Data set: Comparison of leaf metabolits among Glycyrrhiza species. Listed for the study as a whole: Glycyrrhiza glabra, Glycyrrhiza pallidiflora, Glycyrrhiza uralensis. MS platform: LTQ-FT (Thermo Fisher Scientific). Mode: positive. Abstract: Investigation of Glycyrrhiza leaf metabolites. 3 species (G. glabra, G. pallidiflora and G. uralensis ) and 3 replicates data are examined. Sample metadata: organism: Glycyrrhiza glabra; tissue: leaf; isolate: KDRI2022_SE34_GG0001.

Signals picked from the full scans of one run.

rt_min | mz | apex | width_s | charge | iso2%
37.42 | 1232.114 | 1.1e5 | 10 | - | -
37.42 | 1231.574 | 6.5e4 | 12 | - | -
37.42 | 1231.511 | 6.0e4 | 10 | 1 | -
37.42 | 1253.594 | 4.3e4 | 10 | - | -
37.42 | 1242.602 | 3.4e4 | 8 | - | -
37.42 | 1240.593 | 3.3e4 | 20 | - | -
37.42 | 379.039 | 3.2e4 | 29 | - | -
37.42 | 615.806 | 3.0e4 | 10 | - | -
37.47 | 394.206 | 1.4e5 | 10 | - | -
37.47 | 1105.499 | 3.9e4 | 10 | 1 | -
37.52 | 562.301 | 1.3e5 | 10 | 1 | -
37.52 | 580.239 | 1.2e5 | 7 | 1 | -
37.52 | 527.264 | 9.2e4 | 9 | - | -
37.52 | 585.195 | 8.3e4 | 7 | - | -
37.52 | 575.285 | 6.1e4 | 10 | - | -
37.52 | 365.211 | 5.1e4 | 6 | - | -
37.52 | 567.257 | 4.7e4 | 10 | - | -
37.52 | 929.491 | 4.2e4 | 17 | 1 | -
37.52 | 1094.534 | 3.8e4 | 22 | - | -
37.52 | 545.275 | 3.4e4 | 7 | - | -
37.52 | 839.262 | 3.3e4 | 10 | - | -
37.54 | 592.312 | 1.2e5 | 12 | 1 | -
37.54 | 399.152 | 7.9e4 | 7 | - | -
37.54 | 394.197 | 7.0e4 | 7 | 1 | -
37.54 | 753.355 | 5.3e4 | 7 | - | -
37.54 | 399.158 | 5.1e4 | 7 | - | -
37.54 | 943.431 | 5.0e4 | 7 | - | -
37.54 | 770.367 | 4.8e4 | 7 | - | -
37.54 | 394.213 | 4.2e4 | 7 | - | -
37.54 | 625.234 | 3.2e4 | 4 | - | -
37.54 | 597.267 | 2.9e4 | 9 | - | -
37.54 | 1191.579 | 2.8e4 | 6 | - | -
37.54 | 775.322 | 2.7e4 | 7 | - | -
37.54 | 943.469 | 2.7e4 | 7 | - | -
37.56 | 379.039 | 3.2e4 | 8 | - | -
37.56 | 547.218 | 3.0e4 | 6 | - | -
37.56 | 584.276 | 2.7e4 | 8 | - | -
37.59 | 289.071 | 7.8e4 | 8 | - | -
37.59 | 578.297 | 3.0e4 | 9 | - | -
37.59 | 564.244 | 2.9e4 | 8 | - | -
37.59 | 617.351 | 2.9e4 | 11 | - | -
37.59 | 289.065 | 2.7e4 | 7 | - | -
37.61 | 813.465 | 6.9e4 | 9 | 1 | -
37.61 | 595.369 | 4.0e4 | 13 | - | -
37.61 | 841.423 | 3.0e4 | 8 | - | -
37.61 | 251.560 | 3.0e4 | 10 | - | -
37.63 | 747.342 | 7.8e4 | 14 | 1 | -
37.63 | 525.101 | 7.0e4 | 6 | - | -
37.63 | 509.235 | 3.5e4 | 10 | - | -
37.63 | 1095.536 | 3.2e4 | 13 | - | -
37.63 | 725.360 | 2.6e4 | 7 | - | -
37.63 | 614.311 | 2.6e4 | 6 | - | -
37.63 | 251.555 | 2.5e4 | 6 | - | -
37.66 | 287.055 | 1.1e5 | 9 | - | -
37.66 | 742.387 | 8.3e4 | 13 | 1 | -
37.66 | 1318.113 | 7.2e4 | 7 | - | -
37.66 | 1144.409 | 4.8e4 | 7 | - | -
37.66 | 287.049 | 3.3e4 | 10 | - | -
37.66 | 1339.595 | 2.9e4 | 9 | - | -
37.69 | 309.998 | 4.2e4 | 14 | 1 | -
37.69 | 327.152 | 3.5e4 | 9 | - | -
37.69 | 327.156 | 3.0e4 | 9 | - | -
37.69 | 503.191 | 2.9e4 | 9 | - | -
37.69 | 697.309 | 2.8e4 | 7 | - | -
37.73 | 692.386 | 1.1e5 | 9 | - | -
37.73 | 639.338 | 8.1e4 | 10 | - | -
37.73 | 927.496 | 6.1e4 | 9 | 1 | -
37.73 | 564.338 | 5.9e4 | 6 | - | -
37.73 | 547.312 | 3.7e4 | 10 | - | -
37.73 | 692.354 | 2.5e4 | 9 | - | -
37.75 | 507.150 | 1.3e5 | 10 | 1 | -
37.75 | 569.294 | 9.8e4 | 10 | 1 | -
37.75 | 261.112 | 9.4e4 | 9 | - | -
37.75 | 261.108 | 3.2e4 | 9 | - | -
37.78 | 297.146 | 1.3e5 | 9 | 1 | -
37.78 | 729.368 | 1.3e5 | 10 | 1 | -
37.78 | 332.186 | 7.4e4 | 5 | - | -
37.78 | 724.412 | 7.1e4 | 11 | 1 | -
37.78 | 646.338 | 5.3e4 | 6 | - | -
37.78 | 573.175 | 5.2e4 | 8 | - | -
37.78 | 648.284 | 4.9e4 | 4 | - | -
37.78 | 757.233 | 4.5e4 | 8 | - | -
37.78 | 702.306 | 3.7e4 | 7 | - | -
37.78 | 447.129 | 3.7e4 | 6 | - | -
37.78 | 491.209 | 3.4e4 | 7 | - | -
37.78 | 729.332 | 3.1e4 | 8 | 1 | -
37.78 | 959.524 | 2.9e4 | 16 | - | -
37.78 | 1223.584 | 2.8e4 | 6 | - | -
37.80 | 536.176 | 5.7e4 | 7 | - | -
37.80 | 629.311 | 3.0e4 | 7 | - | -
37.80 | 510.238 | 2.6e4 | 8 | - | -
37.84 | 504.281 | 1.4e5 | 10 | 1 | -
37.84 | 735.251 | 5.1e4 | 10 | - | -
37.84 | 325.162 | 4.2e4 | 8 | - | -
37.84 | 943.492 | 3.4e4 | 8 | - | -
37.84 | 761.394 | 2.6e4 | 8 | - | -
37.87 | 252.563 | 8.9e4 | 9 | - | -
37.87 | 613.265 | 7.7e4 | 9 | - | -
37.87 | 836.314 | 4.3e4 | 8 | - | -
37.87 | 742.293 | 4.0e4 | 14 | 1 | -
37.87 | 592.312 | 2.8e4 | 10 | - | -
37.87 | 1110.528 | 2.7e4 | 15 | - | -
37.89 | 252.567 | 1.3e5 | 10 | 2 | -
37.89 | 648.302 | 9.2e4 | 10 | 1 | -
37.89 | 252.570 | 5.5e4 | 9 | 2 | -
37.89 | 653.258 | 3.7e4 | 9 | - | -
37.89 | 1031.174 | 3.3e4 | 9 | 1 | 23
37.92 | 522.143 | 3.6e4 | 10 | 1 | -
37.92 | 1009.236 | 2.8e4 | 7 | - | -
37.92 | 1009.195 | 2.5e4 | 7 | 1 | -
37.94 | 589.192 | 1.4e5 | 9 | 1 | -
37.94 | 678.313 | 1.2e5 | 11 | 1 | -
37.94 | 643.276 | 8.0e4 | 9 | 1 | -
37.94 | 287.055 | 6.9e4 | 11 | - | -
37.94 | 506.146 | 6.4e4 | 10 | - | -
37.94 | 625.135 | 4.2e4 | 11 | - | -
37.94 | 1113.410 | 4.0e4 | 11 | 1 | -
37.94 | 584.108 | 3.3e4 | 11 | - | -
37.94 | 527.098 | 3.3e4 | 11 | - | -
37.94 | 661.286 | 3.2e4 | 11 | - | -
37.94 | 678.282 | 3.1e4 | 9 | - | -
37.94 | 614.268 | 2.6e4 | 7 | - | -
37.96 | 569.294 | 9.9e4 | 10 | - | -
37.96 | 1085.555 | 7.7e4 | 8 | 1 | -
37.96 | 308.001 | 6.6e4 | 68 | - | -
37.96 | 957.508 | 3.9e4 | 11 | - | -
37.96 | 683.268 | 3.9e4 | 11 | 1 | -
37.96 | 549.124 | 3.8e4 | 7 | - | -
37.96 | 783.454 | 3.5e4 | 8 | - | -
37.99 | 469.354 | 3.1e4 | 20 | - | -
38.02 | 573.197 | 1.1e5 | 10 | 1 | -
38.02 | 1287.601 | 8.0e4 | 10 | 1 | 35
38.02 | 235.177 | 6.9e4 | 24 | - | -
38.02 | 1075.570 | 4.5e4 | 10 | - | -
38.02 | 379.039 | 3.2e4 | 13 | - | -
38.02 | 827.444 | 2.5e4 | 8 | - | -
38.06 | 821.234 | 1.4e5 | 9 | 1 | 18
38.06 | 235.180 | 1.3e5 | 20 | - | -
38.06 | 718.301 | 1.1e5 | 14 | 1 | -
38.06 | 843.186 | 6.4e4 | 9 | - | -
38.06 | 843.216 | 6.3e4 | 9 | 1 | -
38.06 | 410.613 | 3.0e4 | 11 | - | -
38.13 | 688.291 | 4.3e4 | 9 | - | -
38.13 | 425.179 | 4.2e4 | 6 | - | -
38.13 | 987.418 | 3.9e4 | 9 | 1 | -
38.13 | 987.457 | 3.8e4 | 6 | - | -
38.13 | 729.332 | 3.4e4 | 9 | - | -
38.13 | 1009.464 | 3.2e4 | 7 | - | -
38.13 | 440.122 | 3.1e4 | 6 | - | -
38.13 | 724.376 | 2.6e4 | 13 | - | -
38.16 | 234.097 | 9.4e4 | 4 | - | -
38.16 | 420.223 | 8.3e4 | 8 | - | -
38.16 | 705.274 | 6.4e4 | 8 | - | -
38.16 | 510.161 | 6.4e4 | 8 | 1 | -
38.16 | 234.105 | 6.1e4 | 4 | - | -
38.16 | 1062.544 | 4.5e4 | 20 | 1 | -
38.16 | 649.250 | 4.4e4 | 8 | - | -
38.16 | 515.116 | 3.9e4 | 8 | - | -
38.16 | 298.126 | 3.3e4 | 9 | - | -
38.16 | 700.318 | 3.1e4 | 9 | 1 | -
38.18 | 351.151 | 1.3e5 | 8 | 2 | -
38.18 | 234.098 | 1.1e5 | 6 | - | -
38.18 | 351.158 | 7.9e4 | 9 | 2 | -
38.18 | 234.106 | 5.8e4 | 6 | - | -
38.18 | 705.306 | 5.7e4 | 7 | - | -
38.18 | 609.256 | 5.7e4 | 91 | - | -
38.18 | 879.188 | 5.2e4 | 9 | 1 | -
38.18 | 889.377 | 5.0e4 | 11 | 1 | -
38.18 | 573.263 | 4.5e4 | 8 | - | -
38.18 | 351.140 | 4.5e4 | 7 | 2 | -
38.18 | 724.289 | 4.4e4 | 9 | 1 | -
38.18 | 234.100 | 4.4e4 | 6 | - | -
38.18 | 351.147 | 4.3e4 | 7 | - | -
38.18 | 599.144 | 4.2e4 | 10 | - | -
38.18 | 291.590 | 4.0e4 | 7 | - | -
38.18 | 298.122 | 3.9e4 | 9 | - | -
38.18 | 605.161 | 3.9e4 | 9 | - | -
38.18 | 351.652 | 3.3e4 | 8 | - | -
38.18 | 493.135 | 2.9e4 | 8 | - | -
38.18 | 885.256 | 2.9e4 | 9 | - | -
38.18 | 303.082 | 2.7e4 | 11 | - | -
38.20 | 580.171 | 1.3e5 | 7 | 2 | -
38.20 | 583.156 | 1.1e5 | 9 | 1 | -
38.20 | 561.197 | 7.7e4 | 6 | - | -
38.20 | 440.123 | 6.7e4 | 7 | 2 | -
38.20 | 858.320 | 6.2e4 | 6 | - | -
38.20 | 377.042 | 5.1e4 | 22 | - | -
38.20 | 376.029 | 5.0e4 | 81 | - | -
38.20 | 863.258 | 5.0e4 | 9 | 1 | -
38.20 | 879.221 | 4.6e4 | 9 | 1 | -
38.20 | 578.201 | 4.4e4 | 7 | - | -
38.20 | 863.225 | 4.4e4 | 6 | - | -
38.20 | 351.138 | 4.4e4 | 7 | 2 | -
38.20 | 1436.550 | 4.3e4 | 6 | 1 | -
38.20 | 982.337 | 3.7e4 | 7 | 1 | -
38.20 | 478.244 | 3.0e4 | 7 | - | -
38.20 | 698.274 | 2.6e4 | 7 | - | -
38.23 | 345.169 | 4.9e4 | 6 | - | -
38.23 | 1101.697 | 3.1e4 | 48 | 1 | -
38.25 | 533.129 | 1.4e5 | 9 | - | -
